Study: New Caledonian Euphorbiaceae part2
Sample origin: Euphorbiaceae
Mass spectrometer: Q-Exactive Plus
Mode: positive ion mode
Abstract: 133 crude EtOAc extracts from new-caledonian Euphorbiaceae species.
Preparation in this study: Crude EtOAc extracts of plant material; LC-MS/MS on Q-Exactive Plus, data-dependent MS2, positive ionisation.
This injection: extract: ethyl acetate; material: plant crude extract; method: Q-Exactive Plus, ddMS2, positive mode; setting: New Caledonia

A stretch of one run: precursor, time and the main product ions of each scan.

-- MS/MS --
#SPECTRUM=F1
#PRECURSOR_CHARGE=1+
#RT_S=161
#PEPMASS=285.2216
#mass | Abundance
64.0465 | 27
81.0705 | 32
93.0704 | 46
95.0860 | 57
105.0703 | 33
107.0859 | 53
109.1015 | 44
119.0858 | 56
121.1015 | 41
131.0857 | 59
133.1013 | 49
135.1170 | 43
145.1012 | 56
147.1168 | 33
157.1011 | 32
159.1169 | 45
161.1324 | 30
169.1015 | 25
171.1169 | 39
173.1325 | 38
183.1169 | 30
185.1326 | 33
197.1326 | 38
211.1482 | 46
213.1635 | 29
225.1637 | 33
267.2106 | 75
285.2212 | 100

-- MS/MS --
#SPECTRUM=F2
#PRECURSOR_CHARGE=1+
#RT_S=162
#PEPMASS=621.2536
#mass | Abundance
95.0108 | 7
96.0187 | 5
112.0134 | 6
113.0216 | 15
114.0917 | 4
162.0551 | 10
185.0426 | 23
189.0528 | 5
201.0373 | 6
207.1016 | 12
219.0630 | 7
231.0996 | 26
234.0867 | 100
235.0922 | 10
409.1469 | 38
591.2333 | 5
603.2019 | 5
621.2490 | 23

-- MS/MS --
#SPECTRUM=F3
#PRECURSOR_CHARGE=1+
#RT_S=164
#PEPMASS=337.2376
#mass | Abundance
81.0703 | 26
93.0702 | 32
95.0858 | 28
105.0703 | 23
107.0858 | 51
109.1014 | 38
111.0805 | 36
119.0855 | 23
121.1013 | 45
123.1171 | 16
125.0964 | 21
133.1013 | 36
135.0804 | 100
135.1167 | 17
145.1012 | 21
147.1167 | 27
149.0958 | 24
149.1324 | 20
151.1116 | 16
153.0910 | 100
159.1169 | 18
161.1324 | 24
173.1326 | 17
175.1118 | 16
271.2057 | 17
283.2055 | 19
301.2160 | 50
319.2265 | 71

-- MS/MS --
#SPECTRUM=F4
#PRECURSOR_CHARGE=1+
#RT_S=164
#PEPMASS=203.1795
#mass | Abundance
55.0548 | 5
67.0547 | 6
69.0705 | 16
79.0546 | 5
81.0704 | 31
83.0860 | 7
84.9601 | 37
91.0544 | 6
93.0702 | 12
95.0859 | 42
105.0701 | 38
107.0858 | 23
109.1014 | 30
119.0857 | 35
121.1013 | 21
123.1169 | 11
133.1011 | 41
143.0855 | 7
145.1010 | 5
147.1167 | 100
148.1203 | 7
159.1169 | 5
161.1323 | 25
162.9733 | 9
171.0800 | 6
175.1484 | 9
180.9840 | 10
203.1793 | 92

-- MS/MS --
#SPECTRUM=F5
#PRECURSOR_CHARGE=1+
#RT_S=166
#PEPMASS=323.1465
#mass | Abundance
74.9612 | 2
93.0705 | 3
95.0857 | 5
99.0443 | 2
104.9924 | 2
107.0857 | 5
109.1011 | 4
114.0917 | 6
133.1014 | 3
135.1162 | 3
145.8554 | 3
147.1164 | 3
323.1460 | 100

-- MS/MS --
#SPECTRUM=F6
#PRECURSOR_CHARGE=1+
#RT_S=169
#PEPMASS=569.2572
#mass | Abundance
106.9116 | 1
114.0916 | 5
145.0348 | 1
335.0936 | 5
437.2137 | 6
518.8317 | 1
569.2551 | 100

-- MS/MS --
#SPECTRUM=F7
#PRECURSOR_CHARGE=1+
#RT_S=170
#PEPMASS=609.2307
#mass | Abundance
57.0606 | 5
75.9525 | 6
114.0914 | 22
137.9490 | 5
159.0413 | 10
229.8211 | 6
382.1403 | 11
394.1385 | 36
397.1252 | 24
412.1488 | 100
413.1517 | 11

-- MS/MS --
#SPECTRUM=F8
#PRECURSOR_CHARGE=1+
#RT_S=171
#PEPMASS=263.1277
#mass | Abundance
57.0704 | 13
67.0547 | 21
72.0812 | 14
79.0545 | 15
81.0704 | 16
85.0651 | 100
88.0759 | 11
91.0545 | 13
93.0701 | 15
95.0858 | 12
105.0700 | 22
107.0856 | 20
117.0699 | 51
129.0694 | 16
131.0856 | 30
133.0646 | 11
143.0853 | 18
149.0596 | 14
157.0646 | 13
159.0802 | 18
161.0598 | 18
171.1170 | 21
189.1265 | 15
199.1116 | 20
203.0694 | 13
217.1215 | 22
245.1171 | 15
263.1266 | 24

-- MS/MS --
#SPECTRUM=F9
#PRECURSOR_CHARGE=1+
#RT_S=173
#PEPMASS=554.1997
#mass | Abundance
114.0916 | 10
123.8984 | 2
139.0390 | 3
170.0215 | 5
203.1040 | 4
227.0532 | 4
230.0421 | 15
321.8011 | 2
335.0944 | 12
347.1452 | 9
365.1561 | 46
389.1565 | 5
407.1675 | 64
408.1690 | 5
455.4748 | 3
468.0341 | 3
539.1545 | 2
554.1961 | 100

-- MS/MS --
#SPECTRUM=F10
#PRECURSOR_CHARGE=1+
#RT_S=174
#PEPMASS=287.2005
#mass | Abundance
69.0704 | 6
81.0703 | 12
93.0702 | 10
95.0858 | 24
105.0704 | 9
107.0857 | 14
109.1014 | 15
119.0857 | 13
121.1012 | 13
131.0858 | 6
133.1011 | 30
135.1168 | 23
143.0856 | 6
145.1007 | 10
147.1167 | 18
157.1011 | 18
159.1164 | 11
161.1322 | 8
171.1169 | 20
185.1323 | 25
187.1480 | 6
199.1480 | 37
213.1637 | 19
231.1377 | 9
241.1948 | 100
242.1981 | 10
245.1532 | 22
287.2003 | 56

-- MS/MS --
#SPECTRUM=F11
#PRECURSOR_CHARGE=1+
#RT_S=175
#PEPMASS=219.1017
#mass | Abundance
81.0704 | 8
95.0859 | 19
105.0700 | 10
107.0858 | 12
119.0857 | 14
121.1014 | 8
129.0699 | 13
131.0856 | 33
134.9563 | 9
141.0700 | 17
145.1012 | 19
157.0648 | 19
158.0726 | 8
159.0066 | 13
159.0804 | 30
159.1169 | 19
161.1322 | 11
169.0645 | 16
173.1322 | 10
174.0674 | 44
175.0751 | 10
186.0676 | 12
187.0751 | 8
189.0909 | 100
190.0943 | 10
201.0910 | 48
201.1634 | 17
219.1015 | 46

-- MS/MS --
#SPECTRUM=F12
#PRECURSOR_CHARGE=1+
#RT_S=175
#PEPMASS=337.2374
#mass | Abundance
55.0549 | 10
69.0705 | 9
81.0704 | 17
83.0860 | 10
93.0703 | 25
95.0859 | 17
105.0701 | 17
107.0858 | 39
109.1015 | 24
111.0445 | 11
111.0807 | 36
119.0856 | 9
121.1014 | 25
123.1170 | 8
125.0962 | 22
131.0857 | 9
133.1013 | 28
135.0805 | 40
145.1013 | 10
147.1168 | 13
149.0963 | 8
151.1111 | 8
153.0910 | 100
173.1324 | 9
175.1116 | 11
185.1326 | 9
255.1589 | 15
337.2373 | 9

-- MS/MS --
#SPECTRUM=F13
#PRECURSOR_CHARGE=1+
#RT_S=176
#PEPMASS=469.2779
#mass | Abundance
114.0914 | 4
115.0369 | 40
293.1354 | 19
377.2297 | 100
378.2320 | 13

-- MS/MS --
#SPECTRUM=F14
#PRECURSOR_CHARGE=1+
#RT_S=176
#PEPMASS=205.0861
#mass | Abundance
84.9602 | 12
95.0858 | 5
107.0858 | 4
115.0544 | 10
117.0701 | 49
119.0856 | 3
121.0647 | 3
121.1013 | 3
145.0647 | 100
145.1011 | 5
146.0684 | 7
155.0603 | 21
159.1165 | 3
161.0593 | 6
173.0596 | 63
174.0628 | 5
177.1274 | 4
187.1481 | 4
190.0622 | 14
205.0856 | 7

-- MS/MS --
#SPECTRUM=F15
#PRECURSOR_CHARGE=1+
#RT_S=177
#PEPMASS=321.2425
#mass | Abundance
55.0549 | 51
69.0705 | 56
81.0704 | 34
83.0860 | 100
93.0702 | 24
95.0859 | 45
105.0701 | 38
107.0859 | 30
109.1014 | 67
111.0806 | 24
119.0857 | 35
121.1013 | 27
133.1011 | 47
135.1168 | 23
145.1007 | 28
147.1167 | 34
157.1007 | 20
159.1166 | 29
161.1319 | 20
171.1167 | 26
173.1326 | 22
175.1480 | 44
185.1326 | 24
187.1477 | 31
197.1323 | 26
199.1480 | 20
215.1427 | 22
321.2417 | 23

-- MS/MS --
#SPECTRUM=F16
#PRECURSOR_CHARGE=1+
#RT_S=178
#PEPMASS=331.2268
#mass | Abundance
81.0703 | 30
93.0700 | 37
105.0702 | 47
107.0857 | 31
119.0856 | 80
133.1012 | 73
143.0854 | 35
145.1012 | 73
157.1011 | 80
159.1166 | 100
169.1012 | 41
171.1166 | 78
183.1171 | 51
195.1167 | 37
197.1322 | 30
207.1167 | 44
209.1319 | 30
221.1326 | 73
223.1470 | 49
234.1402 | 35
235.1481 | 84
237.1639 | 50
239.1792 | 44
248.1553 | 38
263.1793 | 90
267.1741 | 33
295.2041 | 36
313.2162 | 36

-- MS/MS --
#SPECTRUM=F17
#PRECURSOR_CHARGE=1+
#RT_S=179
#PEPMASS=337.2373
#mass | Abundance
55.0549 | 16
67.0547 | 10
69.0704 | 11
81.0704 | 19
83.0859 | 14
93.0702 | 26
95.0857 | 11
105.0701 | 14
107.0857 | 41
109.1014 | 22
111.0807 | 37
119.0857 | 11
121.1013 | 29
123.1169 | 11
125.0961 | 30
133.1010 | 32
135.0805 | 18
135.1165 | 9
145.1012 | 11
147.1167 | 12
151.1115 | 8
153.0909 | 100
159.1171 | 13
171.1166 | 8
173.1323 | 10
175.1114 | 9
201.1270 | 8
255.1588 | 12

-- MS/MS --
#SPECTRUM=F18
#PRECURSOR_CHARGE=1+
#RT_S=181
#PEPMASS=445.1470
#mass | Abundance
167.0678 | 36
179.0311 | 11
323.1099 | 100
324.1129 | 10
445.1476 | 30

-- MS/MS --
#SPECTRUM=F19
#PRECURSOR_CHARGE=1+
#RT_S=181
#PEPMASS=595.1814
#mass | Abundance
119.0496 | 4
147.0441 | 100
148.0473 | 5
167.0340 | 7
179.0337 | 4
189.0548 | 7
209.0445 | 15
233.0450 | 5
287.0914 | 5
309.0755 | 17
337.0704 | 16
355.0818 | 5

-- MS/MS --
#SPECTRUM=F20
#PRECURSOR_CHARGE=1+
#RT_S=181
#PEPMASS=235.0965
#mass | Abundance
69.0341 | 3
97.0288 | 15
105.0702 | 3
133.1013 | 3
139.0754 | 8
151.0754 | 100
152.0787 | 7
161.0962 | 4
189.0910 | 8
189.1638 | 4
191.1430 | 8
235.0963 | 14

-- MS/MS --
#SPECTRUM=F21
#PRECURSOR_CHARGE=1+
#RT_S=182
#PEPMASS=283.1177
#mass | Abundance
67.0549 | 27
69.0706 | 14
79.0548 | 60
81.0703 | 14
85.0653 | 16
95.0496 | 56
97.0652 | 42
105.0338 | 47
107.0495 | 23
111.0444 | 18
113.0599 | 17
121.0287 | 48
123.0443 | 100
125.0598 | 19
139.0389 | 13
141.0545 | 14
145.1012 | 24
149.0235 | 26
151.0394 | 13
155.0855 | 16
171.0803 | 21
173.0961 | 26
181.0858 | 15
201.0909 | 23
219.1016 | 17
235.0960 | 14
247.0960 | 15
265.1079 | 13

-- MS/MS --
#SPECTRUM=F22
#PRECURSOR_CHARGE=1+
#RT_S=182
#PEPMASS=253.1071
#mass | Abundance
97.0287 | 12
139.0752 | 10
151.0752 | 100
152.0788 | 5
170.0477 | 3
189.0908 | 6
235.0961 | 12

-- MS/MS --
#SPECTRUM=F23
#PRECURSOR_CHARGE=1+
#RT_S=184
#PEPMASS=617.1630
#mass | Abundance
143.0314 | 13
147.0436 | 16
179.0335 | 10
213.0150 | 5
297.0352 | 3
311.0876 | 13
315.0467 | 10
333.0565 | 23
351.0673 | 23
381.0936 | 5
435.1074 | 3
453.1131 | 17
471.1258 | 10
497.1052 | 100
498.1077 | 4
617.1602 | 12

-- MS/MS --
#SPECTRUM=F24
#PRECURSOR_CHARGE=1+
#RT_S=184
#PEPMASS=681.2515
#mass | Abundance
100.9844 | 3
125.0574 | 5
159.0416 | 68
160.0440 | 5
169.0474 | 6
274.3269 | 3
305.0633 | 15
383.1469 | 6
385.1312 | 3
399.1768 | 23
681.2503 | 100

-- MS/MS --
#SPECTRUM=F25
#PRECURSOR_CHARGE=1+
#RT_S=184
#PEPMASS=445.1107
#mass | Abundance
115.0367 | 6
294.0492 | 19
325.0681 | 100
326.0721 | 10
353.0626 | 4

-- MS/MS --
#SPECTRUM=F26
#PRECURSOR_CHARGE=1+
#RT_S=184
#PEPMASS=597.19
#mass | Abundance
119.0493 | 5
147.0440 | 100
148.0473 | 43
149.0495 | 4
167.0338 | 5
179.0335 | 4
189.0545 | 4
209.0443 | 13
210.0476 | 7
233.0443 | 4
309.0754 | 8
310.0789 | 11
337.0709 | 6
338.0741 | 10
356.0840 | 4

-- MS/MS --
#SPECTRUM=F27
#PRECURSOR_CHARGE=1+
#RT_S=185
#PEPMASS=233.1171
#mass | Abundance
128.0619 | 13
129.0701 | 12
137.0596 | 11
141.0696 | 29
143.0853 | 64
145.1013 | 23
151.0750 | 13
157.0645 | 16
158.0721 | 11
159.1162 | 16
169.0645 | 34
170.0723 | 15
171.0802 | 100
172.0855 | 14
173.0960 | 18
174.0674 | 47
175.0751 | 68
186.0675 | 35
187.0745 | 14
187.1476 | 17
188.0830 | 61
189.0907 | 58
201.0909 | 89
202.0943 | 11
203.1064 | 86
204.1102 | 11
205.0493 | 18
215.1421 | 14

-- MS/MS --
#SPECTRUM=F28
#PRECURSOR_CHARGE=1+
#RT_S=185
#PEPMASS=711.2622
#mass | Abundance
125.0572 | 6
147.0439 | 5
159.0415 | 100
190.0238 | 26
191.0296 | 4
335.0734 | 6
383.1461 | 15
398.1683 | 6
399.1776 | 23
472.1335 | 5
529.1667 | 4
543.1804 | 4
557.1875 | 3
696.2378 | 4
711.2624 | 96

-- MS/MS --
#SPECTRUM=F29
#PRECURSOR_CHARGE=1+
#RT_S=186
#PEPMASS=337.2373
#mass | Abundance
55.0549 | 11
69.0705 | 10
81.0703 | 16
83.0861 | 13
93.0701 | 20
95.0859 | 16
105.0703 | 14
107.0858 | 37
109.1013 | 21
111.0442 | 11
111.0807 | 31
119.0858 | 9
121.1014 | 30
125.0963 | 19
133.1013 | 24
135.0805 | 19
145.1007 | 13
147.0443 | 11
147.1170 | 14
151.1118 | 12
153.0909 | 100
157.1012 | 10
159.1171 | 10
169.1220 | 10
255.1566 | 13
309.0751 | 24
319.0966 | 14
337.2364 | 10

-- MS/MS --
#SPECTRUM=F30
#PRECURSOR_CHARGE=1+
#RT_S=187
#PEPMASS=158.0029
#mass | Abundance
55.9351 | 26
72.9377 | 4
74.9381 | 4
78.9975 | 18
88.9689 | 4
90.9480 | 5
97.0079 | 31
106.9922 | 96
107.9506 | 5
114.9717 | 3
115.9642 | 11
117.9596 | 5
125.0025 | 100
128.9508 | 32
135.9453 | 16
146.9611 | 9
153.9558 | 5

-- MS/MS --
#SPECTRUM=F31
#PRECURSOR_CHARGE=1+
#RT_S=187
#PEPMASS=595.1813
#mass | Abundance
119.0489 | 5
147.0439 | 100
148.0472 | 15
159.0419 | 4
167.0338 | 5
179.0342 | 4
189.0546 | 3
209.0445 | 11
233.0444 | 4
287.0906 | 4
309.0748 | 12
310.0786 | 4
337.0705 | 12
338.0723 | 3

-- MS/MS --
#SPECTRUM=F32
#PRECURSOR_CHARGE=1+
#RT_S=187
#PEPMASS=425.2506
#mass | Abundance
54.9381 | 3
69.0704 | 4
114.0914 | 6
425.2511 | 100

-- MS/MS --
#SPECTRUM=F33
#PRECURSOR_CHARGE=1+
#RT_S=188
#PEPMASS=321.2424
#mass | Abundance
69.0704 | 5
81.0702 | 13
93.0698 | 7
95.0857 | 30
105.0701 | 12
107.0858 | 18
109.1013 | 14
119.0854 | 12
121.1012 | 26
123.1168 | 8
133.1008 | 8
135.1167 | 24
137.0959 | 41
145.1012 | 11
147.1166 | 28
151.1115 | 100
152.1149 | 6
159.1169 | 6
161.1319 | 11
165.1268 | 8
173.1322 | 4
177.1270 | 4
187.1480 | 5
255.2097 | 5
267.2107 | 5
273.2209 | 5
285.2206 | 6
321.2415 | 9

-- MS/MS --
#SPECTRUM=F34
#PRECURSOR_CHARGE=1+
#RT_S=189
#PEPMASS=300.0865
#mass | Abundance
151.0748 | 3
270.0393 | 100
271.0415 | 7
285.0627 | 76
286.0674 | 7
300.0862 | 54

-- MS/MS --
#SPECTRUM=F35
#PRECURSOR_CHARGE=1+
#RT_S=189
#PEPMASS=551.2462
#mass | Abundance
203.0533 | 2
275.0738 | 2
317.0831 | 2
333.0791 | 3
335.0944 | 37
336.0981 | 3
419.2040 | 12
420.2068 | 1
551.2458 | 100

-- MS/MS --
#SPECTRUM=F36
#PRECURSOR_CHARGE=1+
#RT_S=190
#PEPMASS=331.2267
#mass | Abundance
69.0704 | 16
85.0652 | 7
97.0651 | 40
119.0857 | 13
129.0910 | 11
131.0854 | 6
133.1011 | 29
145.1010 | 21
147.1165 | 6
157.1008 | 14
159.1168 | 18
169.1010 | 9
171.1166 | 48
183.1168 | 21
185.1323 | 100
186.1356 | 10
195.1163 | 9
197.1322 | 19
207.1160 | 6
208.1241 | 6
211.1478 | 6
221.1322 | 8
235.1479 | 7
237.1640 | 16
263.1801 | 8
268.1815 | 15
281.1898 | 29
313.2159 | 8

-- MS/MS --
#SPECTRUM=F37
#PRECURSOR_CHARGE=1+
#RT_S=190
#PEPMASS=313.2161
#mass | Abundance
81.0702 | 10
93.0701 | 9
95.0860 | 11
107.0858 | 12
119.0856 | 43
133.1011 | 23
143.0852 | 10
145.1010 | 100
147.1165 | 9
157.1010 | 31
159.1165 | 22
169.1007 | 14
171.1166 | 33
183.1167 | 17
185.1322 | 21
195.1165 | 13
197.1322 | 16
207.1166 | 11
209.1319 | 16
211.1476 | 9
221.1321 | 22
223.1479 | 40
235.1477 | 14
237.1635 | 23
239.1788 | 12
248.1554 | 11
263.1789 | 32
281.1896 | 10

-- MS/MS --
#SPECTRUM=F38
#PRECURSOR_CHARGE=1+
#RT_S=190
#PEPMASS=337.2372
#mass | Abundance
81.0704 | 13
93.0703 | 15
95.0859 | 20
105.0704 | 12
107.0858 | 35
109.1014 | 17
119.0856 | 14
121.1013 | 33
123.1167 | 11
133.1013 | 15
135.0805 | 100
135.1168 | 18
137.0960 | 15
145.1012 | 11
147.1168 | 19
149.0961 | 44
151.1114 | 8
153.0908 | 15
159.1167 | 9
161.0961 | 11
161.1324 | 14
165.1274 | 8
175.1115 | 12
271.2070 | 9
283.2063 | 9
301.2162 | 7
319.2273 | 14
337.2368 | 11

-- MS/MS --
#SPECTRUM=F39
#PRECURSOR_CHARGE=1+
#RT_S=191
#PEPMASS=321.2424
#mass | Abundance
69.0703 | 5
81.0704 | 9
93.0704 | 9
95.0858 | 14
105.0702 | 9
107.0859 | 15
109.1014 | 14
119.0858 | 10
121.1011 | 17
123.1169 | 9
133.1007 | 7
135.1168 | 21
137.0960 | 17
147.1167 | 23
151.1116 | 100
159.1169 | 5
161.1324 | 7
165.1271 | 9
187.1479 | 6
273.2211 | 7
285.2209 | 5
303.2307 | 7
321.2421 | 11

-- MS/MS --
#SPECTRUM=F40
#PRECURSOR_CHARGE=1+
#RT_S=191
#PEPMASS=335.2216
#mass | Abundance
55.0185 | 21
55.0549 | 16
64.0067 | 26
69.0704 | 22
83.0860 | 36
93.0702 | 23
95.0858 | 16
105.0701 | 16
107.0859 | 21
111.0806 | 37
119.0856 | 17
121.1012 | 33
131.0854 | 14
145.1008 | 29
147.1167 | 16
149.0961 | 17
159.1164 | 18
163.1118 | 15
171.1168 | 13
173.0961 | 34
175.0753 | 13
175.1118 | 13
181.1222 | 100
187.1117 | 18
189.1270 | 13
257.1897 | 45
317.2116 | 12
335.2205 | 23

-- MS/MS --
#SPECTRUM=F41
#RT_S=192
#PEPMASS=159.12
#mass | Abundance
55.9351 | 79
70.9584 | 5
72.9376 | 12
73.9454 | 7
76.9335 | 6
78.9975 | 6
88.9688 | 13
89.9403 | 6
90.9481 | 19
97.0079 | 10
105.9351 | 5
106.9922 | 21
107.9507 | 16
113.9638 | 6
114.9717 | 11
117.9350 | 7
117.9596 | 20
125.0026 | 23
125.9611 | 8
128.9508 | 100
131.0854 | 6
135.9453 | 48
135.9688 | 3
144.0933 | 6
146.9612 | 30
153.9558 | 17
159.1167 | 83

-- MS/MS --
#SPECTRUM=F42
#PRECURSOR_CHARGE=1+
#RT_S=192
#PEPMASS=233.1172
#mass | Abundance
128.0618 | 14
129.0703 | 11
137.0595 | 11
141.0698 | 35
143.0854 | 69
145.0648 | 10
145.1010 | 17
151.0754 | 13
155.0857 | 9
157.0649 | 15
158.0722 | 9
163.0755 | 10
169.0647 | 37
170.0726 | 12
171.0803 | 100
172.0842 | 9
173.0961 | 14
173.1319 | 9
174.0674 | 41
175.0752 | 72
186.0674 | 43
187.0748 | 14
188.0831 | 63
189.0908 | 58
201.0909 | 85
202.0943 | 10
203.1065 | 89
233.1172 | 9

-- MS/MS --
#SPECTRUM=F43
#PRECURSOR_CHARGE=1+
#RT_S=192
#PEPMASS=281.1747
#mass | Abundance
81.0704 | 9
87.0447 | 6
93.0702 | 4
95.0858 | 4
105.0704 | 6
119.0857 | 8
131.0858 | 3
133.1013 | 10
145.1012 | 11
147.1165 | 5
159.1170 | 7
161.1323 | 5
175.1480 | 100
176.1513 | 7
185.1318 | 7
203.1427 | 20
205.1225 | 3
211.1113 | 4
221.1320 | 7
221.1532 | 12
223.1479 | 3
235.1688 | 13
237.1634 | 5
281.1728 | 11

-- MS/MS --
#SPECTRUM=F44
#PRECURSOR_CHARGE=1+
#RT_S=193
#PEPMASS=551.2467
#mass | Abundance
181.0499 | 1
203.0533 | 1
275.0735 | 2
335.0944 | 38
336.0974 | 2
419.2036 | 12
420.2073 | 3
551.2458 | 100

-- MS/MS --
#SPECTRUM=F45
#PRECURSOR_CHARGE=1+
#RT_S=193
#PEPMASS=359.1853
#mass | Abundance
64.0092 | 14
103.0544 | 6
105.0703 | 4
121.0650 | 4
131.0491 | 11
133.0649 | 19
135.0803 | 9
137.0597 | 100
138.0666 | 6
145.0650 | 4
151.0749 | 8
157.0650 | 6
163.0752 | 31
175.0752 | 17
188.0831 | 5
189.0910 | 21
190.0941 | 4

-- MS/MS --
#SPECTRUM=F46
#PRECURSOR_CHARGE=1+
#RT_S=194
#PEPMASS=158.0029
#mass | Abundance
55.9351 | 23
72.9378 | 3
74.9381 | 4
78.9976 | 20
88.9689 | 4
90.9481 | 5
97.0080 | 28
106.9923 | 100
107.9508 | 5
114.9718 | 3
115.9643 | 9
117.9597 | 6
125.0027 | 90
128.9509 | 30
135.9453 | 15
146.9613 | 7
153.9560 | 4

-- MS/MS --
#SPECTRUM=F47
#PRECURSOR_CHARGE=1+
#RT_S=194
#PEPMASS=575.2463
#mass | Abundance
139.0730 | 4
159.0416 | 100
160.0452 | 8
185.0423 | 11
322.1021 | 4
393.1537 | 3
397.1642 | 7
407.1674 | 28
408.1704 | 11
412.1870 | 4
413.1933 | 41
575.2452 | 91

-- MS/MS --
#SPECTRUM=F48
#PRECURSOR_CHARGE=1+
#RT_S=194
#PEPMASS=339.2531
#mass | Abundance
69.0704 | 18
81.0704 | 25
93.0702 | 29
95.0859 | 33
99.0808 | 21
105.0701 | 27
107.0858 | 35
113.0963 | 87
119.0856 | 29
121.1014 | 27
123.1171 | 15
131.0856 | 15
133.1015 | 19
135.1169 | 58
141.0909 | 33
145.1011 | 30
147.1168 | 100
157.1012 | 16
159.1167 | 35
165.1270 | 17
169.1223 | 21
171.1168 | 27
173.1324 | 16
175.1479 | 20
183.1171 | 15
187.1480 | 42
199.1480 | 56
217.1583 | 17

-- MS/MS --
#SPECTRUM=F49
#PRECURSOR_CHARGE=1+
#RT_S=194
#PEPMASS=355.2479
#mass | Abundance
69.0705 | 77
81.0703 | 32
83.0860 | 34
93.0703 | 32
95.0858 | 57
105.0700 | 26
107.0858 | 48
109.0649 | 21
109.1013 | 37
119.0856 | 34
121.1014 | 40
123.1168 | 31
131.0860 | 31
133.1010 | 39
135.0804 | 100
145.1011 | 26
147.1171 | 29
149.0963 | 36
157.1010 | 21
159.1172 | 37
171.1162 | 28
173.1323 | 28
185.1326 | 22
189.1270 | 25
201.1271 | 32
219.1381 | 24
267.1583 | 22
337.2369 | 32

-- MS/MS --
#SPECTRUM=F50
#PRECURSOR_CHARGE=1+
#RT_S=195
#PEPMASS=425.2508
#mass | Abundance
81.0705 | 6
83.8936 | 4
93.0702 | 6
95.0860 | 7
107.0854 | 7
109.1011 | 10
119.0857 | 9
133.1009 | 7
147.1165 | 6
173.1351 | 6
364.7468 | 5
425.2516 | 100

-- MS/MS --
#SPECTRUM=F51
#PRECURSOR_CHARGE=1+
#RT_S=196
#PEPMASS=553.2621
#mass | Abundance
90.9678 | 1
114.0917 | 1
275.0718 | 1
335.0939 | 26
336.1005 | 1
421.2187 | 9
553.2610 | 100
